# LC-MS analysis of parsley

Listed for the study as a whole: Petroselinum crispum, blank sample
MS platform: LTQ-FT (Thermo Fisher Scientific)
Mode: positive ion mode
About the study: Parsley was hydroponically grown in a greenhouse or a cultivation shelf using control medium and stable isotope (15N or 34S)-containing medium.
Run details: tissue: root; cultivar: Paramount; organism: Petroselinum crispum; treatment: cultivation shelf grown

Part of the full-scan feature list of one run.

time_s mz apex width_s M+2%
586 538.9357 3.4e5 45 -
590 638.8798 3.5e5 41 -
590 309.9743 1.8e5 49 -
593 562.9515 2.4e5 45 -
593 967.4233 2.1e5 49 -
593 327.9848 2.1e5 49 -
593 567.9287 1.9e5 45 -
597 423.9542 8.4e5 49 -
597 539.9336 3.0e5 45 32
602 265.0153 2.5e6 49 25
602 424.9552 5.2e5 49 -
602 640.8790 5.1e5 41 48
602 639.8784 3.4e5 36 -
602 537.9339 2.9e5 54 -
602 964.8299 2.5e5 45 -
602 711.9044 2.0e5 36 -
602 677.0195 1.9e5 40 -
606 241.9994 1.1e6 49 28
606 192.0616 6.3e5 54 -
606 425.9525 5.1e5 54 28
606 197.0405 3.9e5 54 -
606 151.0350 3.5e5 49 -
606 517.7178 2.6e5 45 -
606 562.0723 2.1e5 41 -
606 516.9732 2.0e5 45 -
606 169.0456 1.9e5 54 -
606 614.7409 1.9e5 45 -
610 218.9833 2.8e5 49 -
610 280.9925 1.9e5 20 -
653 448.7524 2.0e5 28 -
657 296.8035 5.0e5 24 -
657 212.8421 4.3e5 24 -
657 380.7647 3.7e5 24 -
657 464.7266 2.9e5 28 -
657 432.7271 2.8e5 13 -
657 554.6430 2.5e5 17 -
657 622.6326 2.3e5 17 -
657 538.6701 2.2e5 17 -
657 470.6826 2.1e5 17 -
657 364.7907 2.1e5 24 -
657 280.8296 1.9e5 28 -
662 548.6874 2.8e5 24 -
662 632.6486 2.5e5 24 -
662 616.6753 2.3e5 28 -
662 532.7137 2.1e5 28 -
662 700.6360 2.1e5 31 -
670 526.7571 5.4e5 17 -
670 694.6800 5.2e5 17 -
670 460.7672 4.8e5 21 -
670 442.7960 4.7e5 17 -
670 778.6427 4.1e5 21 -
670 274.8732 3.6e5 26 -
670 696.6790 3.4e5 17 -
670 358.8344 3.3e5 26 -
670 862.6062 3.2e5 13 -
670 864.6030 3.2e5 13 -
670 846.6298 3.1e5 25 -
670 612.7168 3.0e5 17 -
670 510.7822 3.0e5 25 -
670 780.6421 2.9e5 21 -
670 528.7555 2.3e5 17 -
670 848.6262 2.2e5 25 -
670 426.8212 2.0e5 38 -
670 342.8608 1.9e5 34 -
670 662.7351 1.9e5 14 -
673 290.8470 1.7e6 28 -
673 374.8082 1.0e6 28 -
673 458.7697 1.0e6 25 -
673 542.7310 9.9e5 25 -
673 626.6921 7.6e5 25 70
673 710.6543 7.0e5 25 -
673 610.7188 5.8e5 17 -
673 292.8449 5.1e5 25 -
673 544.7295 5.1e5 25 -
673 712.6523 4.9e5 25 -
673 794.6179 4.7e5 25 -
673 796.6131 3.8e5 25 -
673 376.8062 3.8e5 28 -
673 880.5758 3.5e5 21 -
673 878.5806 3.4e5 21 -
680 464.7362 5.1e5 14 -
680 380.7746 4.8e5 14 -
680 716.6184 4.4e5 14 -
680 342.8183 4.3e5 14 -
680 800.5812 3.1e5 21 -
680 968.5040 2.7e5 14 -
680 802.5807 2.5e5 17 -
680 212.8516 1.9e5 14 -
684 206.8857 6.6e5 33 -
684 227.1154 3.2e5 15 -
684 189.1596 3.0e5 19 -
684 962.5337 2.5e5 21 -
684 562.9526 2.5e5 43 -
684 798.6145 2.0e5 17 -
684 311.0768 1.8e5 15 -
699 665.2237 7.4e5 13 -
704 873.0777 4.1e5 10 -
704 970.4546 4.0e5 10 -
704 512.2484 3.9e5 19 -
704 824.3905 3.8e5 13 -
704 1019.1480 3.6e5 8 -
704 922.1011 3.5e5 10 -
704 970.7911 2.7e5 19 -
704 519.2127 2.4e5 30 -
704 843.0975 2.2e5 24 -
704 962.2467 2.1e5 38 -
707 293.1451 7.9e6 22 -
707 147.0761 1.4e6 22 -
707 1116.8667 2.3e5 13 -
709 585.2828 3.7e6 20 -
709 877.4202 2.4e6 17 -
709 731.3519 1.6e6 17 -
709 877.7531 1.4e6 17 -
709 1023.4904 1.2e6 15 -
709 828.7303 1.1e6 12 -
709 926.1098 1.1e6 12 -
709 804.3847 1.1e6 17 -
709 1023.8422 1.0e6 10 -
709 950.4536 1.0e6 15 -
709 658.3176 8.0e5 17 -
709 877.9225 7.9e5 17 -
709 1121.2001 6.6e5 12 -
709 780.0408 5.9e5 15 -
709 439.2141 5.6e5 22 -
709 517.7184 2.3e5 56 -
712 878.0895 1.0e6 17 -
712 974.7987 8.9e5 15 -
712 1072.1760 6.1e5 12 -
712 1169.5675 5.4e5 12 -
712 1218.5853 4.8e5 9 -
712 964.8232 2.6e5 16 -
712 1096.5182 2.5e5 12 -
712 750.2045 2.1e5 24 -
712 1124.1051 1.9e5 35 -
716 634.2710 2.4e5 9 -
716 976.1250 2.1e5 17 -
719 830.0554 2.1e5 9 -
723 651.2437 4.8e5 12 -
723 491.2063 2.3e5 15 -
725 148.0602 2.6e5 15 -
729 490.1750 4.9e5 14 -
729 504.1533 2.0e5 13 -
732 330.1386 4.3e5 14 -
736 492.1907 6.4e5 21 -
736 221.0418 2.2e5 17 -
739 183.0860 1.1e6 20 -
739 365.1645 9.1e5 17 -
739 383.0944 2.2e5 17 -
743 652.2283 2.7e6 13 8
743 543.1313 1.9e6 16 11
743 522.2019 1.0e6 16 -
743 1156.3994 4.9e5 9 -
743 887.2596 3.6e5 13 -
743 866.3296 2.2e5 9 -
743 638.2099 2.2e5 9 -
743 345.1389 2.1e5 16 -
746 685.2381 1.8e6 13 26
746 525.2016 1.3e6 13 5
746 325.1125 1.1e6 16 -
746 651.2447 1.0e6 13 -
746 1047.2991 1.0e6 13 21
746 667.2279 6.5e5 13 -
746 1026.3704 5.2e5 13 -
746 343.1231 2.5e5 16 -
746 507.1915 2.5e5 16 -
746 505.1757 2.4e5 16 -
746 885.2450 2.3e5 13 -
746 649.2179 2.2e5 9 -
770 618.2344 1.1e6 12 8
770 432.2068 4.3e5 12 -
770 780.2869 2.3e5 12 -
773 360.1494 1.5e6 63 -
773 276.1186 1.3e6 15 -
773 685.2382 9.3e5 27 -
773 1027.3552 6.4e5 27 -
773 1369.4731 2.6e5 27 -
773 1198.4129 2.6e5 27 -
773 1189.4111 2.4e5 27 -
776 325.1124 4.0e6 27 3
776 286.0917 1.8e6 16 -
776 487.1650 8.2e5 24 -
776 343.1229 7.9e5 27 -
776 505.1751 5.8e5 27 -
776 667.2279 4.9e5 24 -
776 847.2918 4.1e5 27 -
776 388.1807 3.7e5 27 -
776 523.1830 2.7e5 24 -
776 811.2687 2.4e5 18 -
779 381.0787 1.6e6 55 7
779 649.2174 1.3e6 18 8
781 458.1859 9.7e5 15 -
781 686.2417 2.4e5 27 -
781 289.0914 2.2e5 27 -
784 361.1487 2.4e5 46 -
786 490.1733 2.7e5 18 -
788 705.1841 2.2e5 19 -
794 489.1924 3.6e5 39 -
797 543.1313 7.5e5 19 11
797 522.2017 6.1e5 24 -
797 864.3177 2.6e5 22 12
803 1065.3109 3.0e5 36 -
805 723.1940 8.4e5 45 15
808 702.2648 9.4e5 63 8
808 1044.3812 4.3e5 56 13
816 263.0160 3.6e5 21 5
823 580.1532 2.3e5 14 -
826 256.0813 3.2e5 16 -
830 522.2020 5.7e5 19 -
830 543.1317 5.1e5 19 -
835 263.0870 1.8e6 11 -
835 332.1334 8.8e5 11 -
835 664.1155 4.5e5 11 -
835 621.1835 2.1e5 11 -
839 402.1598 5.0e5 15 -
839 339.0914 4.8e5 15 -
839 423.0890 4.2e5 15 -
839 460.2019 2.9e5 20 -
839 256.1289 2.6e5 11 -
854 585.1051 2.8e5 19 11
854 564.1758 2.5e5 19 -
874 492.1734 4.6e5 21 6
883 360.1493 7.1e5 86 4
883 552.1757 1.9e5 51 -
897 210.0605 4.2e5 40 -
897 230.9899 4.0e5 44 7
897 423.0166 3.2e5 36 8
897 402.0871 2.1e5 32 -
911 647.0736 2.0e5 48 18
1035 259.0919 3.1e5 49 -
1049 470.1866 3.3e5 80 -
1093 522.2171 1.7e6 69 -
1115 698.3059 2.9e5 109 -
1216 308.0905 1.0e6 13 -
1216 648.2271 2.5e5 13 -
1221 193.0339 2.8e5 13 -
1221 210.0605 2.5e5 13 -
1225 332.1333 3.5e5 11 -
1225 550.1966 3.1e5 20 4
1234 472.2379 4.7e5 43 -
1274 514.1758 6.6e5 19 -
1278 402.1599 6.3e5 22 -
1278 742.2960 5.1e5 22 8
1278 786.2853 2.0e5 19 -
1282 470.1862 8.6e5 28 4
1282 259.0918 2.6e5 21 -
1285 338.1440 5.7e5 21 3
1291 358.1701 1.1e6 135 -
1291 698.3060 7.6e5 131 8
1295 386.2013 1.8e5 146 -
1409 472.2376 7.4e5 26 -
1428 388.1806 1.8e5 18 -
1432 552.2277 4.6e5 18 -
1441 182.0808 3.4e5 16 -
1441 522.2170 3.3e5 26 -
1473 472.2377 6.3e5 23 -
1481 481.1049 8.7e5 47 10
1489 538.1271 3.6e5 47 10
1492 821.2422 2.6e5 20 -
1499 698.3067 7.1e6 14 9
1499 358.1703 3.8e6 18 3
1499 473.1861 9.1e5 14 4
1499 605.2288 7.7e5 14 7
1499 265.0916 5.3e5 14 -
1499 295.1020 4.5e5 18 -
1499 719.2370 4.3e5 21 13
1499 386.2017 4.0e5 21 -
1499 703.2623 3.5e5 21 -
1499 737.2708 2.9e5 14 -
1499 379.0997 2.8e5 21 6
1499 1038.4450 2.7e5 14 -
1499 490.2136 2.6e5 14 -
1499 830.3493 2.6e5 14 -
1499 341.1440 2.2e5 18 -
1499 681.2812 2.1e5 14 -
1499 549.2391 2.1e5 14 -
1518 379.2696 1.3e6 19 -
1528 416.1754 2.0e5 44 -
1538 422.1107 3.1e5 22 -
1559 481.1048 1.2e6 20 9
1569 538.1264 1.0e6 21 11
1580 416.1754 3.3e5 20 -
1619 608.1742 2.0e5 19 -
1635 474.1809 2.1e5 31 4
1655 488.1601 5.3e5 27 5
1655 425.0919 1.9e5 27 -
1667 372.1859 1.5e6 19 3
1667 726.3374 7.9e5 15 -
1674 474.1812 1.8e5 16 -
1681 322.2119 7.4e5 22 -
1693 372.1859 2.0e6 17 3
1693 726.3374 1.4e6 17 9
1693 488.1605 3.0e5 17 -
1693 400.2171 2.0e5 17 -
1693 842.3106 1.9e5 17 -
1693 295.1020 1.9e5 17 -
1696 520.2382 7.4e5 20 6
1715 322.2118 2.4e6 21 -
1715 177.0542 2.7e5 15 -
1718 308.6568 3.0e5 15 -
1722 312.1283 6.0e5 20 -
1722 455.7037 2.8e5 14 -
1726 589.1958 3.8e5 16 -
1726 606.2228 3.4e5 12 -
1726 277.0914 1.9e5 20 -
1731 460.1803 1.1e6 23 5
1739 166.0860 2.1e5 20 -
1753 589.1962 2.1e5 13 -
1753 455.7036 2.1e5 10 -
1756 322.2118 2.9e6 13 -
1804 220.1176 2.5e5 37 -
1842 430.1912 3.0e5 36 4
1866 446.2224 3.2e5 32 -
1866 474.2538 3.0e5 23 4
1961 413.1409 2.6e5 26 -
1999 637.2589 2.1e5 16 -
2016 593.1960 4.7e5 20 -
2016 188.0703 4.3e5 25 -
2022 205.0968 1.0e6 25 -
2022 620.2075 8.2e5 16 -
2022 655.2693 1.9e5 29 -
2032 651.2387 7.2e5 19 -
2045 416.1182 2.5e5 32 -
2053 464.1756 8.3e5 33 4
2053 339.0917 2.2e5 33 -
2060 538.2080 2.1e5 21 -
2064 665.2282 3.3e5 25 9
2071 682.2543 3.4e5 29 -
2097 351.1770 3.6e5 32 2
2100 667.2435 1.3e6 25 9
2100 684.2698 1.0e6 25 9
2120 478.2212 2.1e5 21 -
2131 665.2280 2.8e5 24 -
2134 682.2542 3.1e5 24 -
2138 398.2014 2.9e5 19 -
2152 555.3171 3.5e5 24 -
2165 485.2223 7.4e5 38 5
2165 611.1599 3.3e5 22 -
2165 476.1757 2.3e5 32 -
2170 344.1335 3.3e5 33 -
2190 641.1705 4.2e5 20 9
2209 595.1651 1.3e6 21 8
2209 770.2700 3.0e5 29 11
2216 363.1909 8.1e5 19 3
2233 768.2552 1.9e5 27 -
2238 420.1860 8.2e5 18 4
2238 822.3389 2.7e5 18 11
2260 521.2011 8.6e5 58 6
2260 556.2382 5.8e5 54 6
2265 727.2074 5.6e5 22 11
2272 714.2812 4.8e5 18 10
2286 727.1683 2.4e5 23 11
2290 377.1451 6.7e5 20 -
2333 697.1597 4.6e5 19 10
2336 550.1762 2.5e5 27 -
2346 589.2597 1.9e5 18 8
2352 727.1711 1.9e5 18 -
2364 679.2222 1.8e6 27 9
2364 714.2600 8.0e5 27 10
2380 571.2227 1.9e5 28 7
2382 491.1905 3.2e6 22 6
2382 526.2277 1.3e6 25 6
2382 359.1334 2.5e5 17 -
2382 538.2131 2.2e5 17 -
2382 833.2856 2.1e5 22 13
2402 457.2178 7.9e5 22 4
2402 522.2183 2.3e5 19 -
2405 800.2808 6.0e5 22 10
2414 377.2067 2.2e5 21 -
2414 363.1645 2.1e5 23 -
2423 813.2085 5.0e5 20 -
2438 443.1479 1.8e5 20 -
2474 552.2282 1.9e6 20 6
2474 1086.4258 2.2e5 12 -
2476 373.1124 9.8e5 24 3
2479 390.1392 3.2e5 26 -
2479 542.2588 2.1e5 19 -
2489 491.1755 3.1e5 15 -
2489 508.2019 2.6e5 17 -
2492 498.1963 2.4e5 21 -
2507 765.2229 6.9e5 26 12
2507 800.2595 2.4e5 26 13
2512 599.1965 7.0e5 18 -
2512 436.2173 3.4e5 26 -
2517 519.1868 2.0e5 26 -
2526 609.1445 9.8e5 19 8
2539 512.1757 3.3e5 21 -
2539 333.0964 3.0e5 25 -
2547 484.2767 3.5e5 20 -
2547 523.1806 2.6e5 20 -
2555 727.2068 7.1e5 21 9
2568 608.2182 2.1e5 18 -
2573 503.1905 6.4e6 27 6
2573 538.2281 1.9e6 22 6
2573 699.2789 6.3e5 17 13
2573 1058.4225 5.5e5 17 21
2573 311.1275 4.2e5 27 -
2573 341.1380 3.7e5 27 -
2573 669.2694 3.2e5 17 -
2573 323.1275 1.9e5 27 -
2581 638.2286 2.1e6 19 7
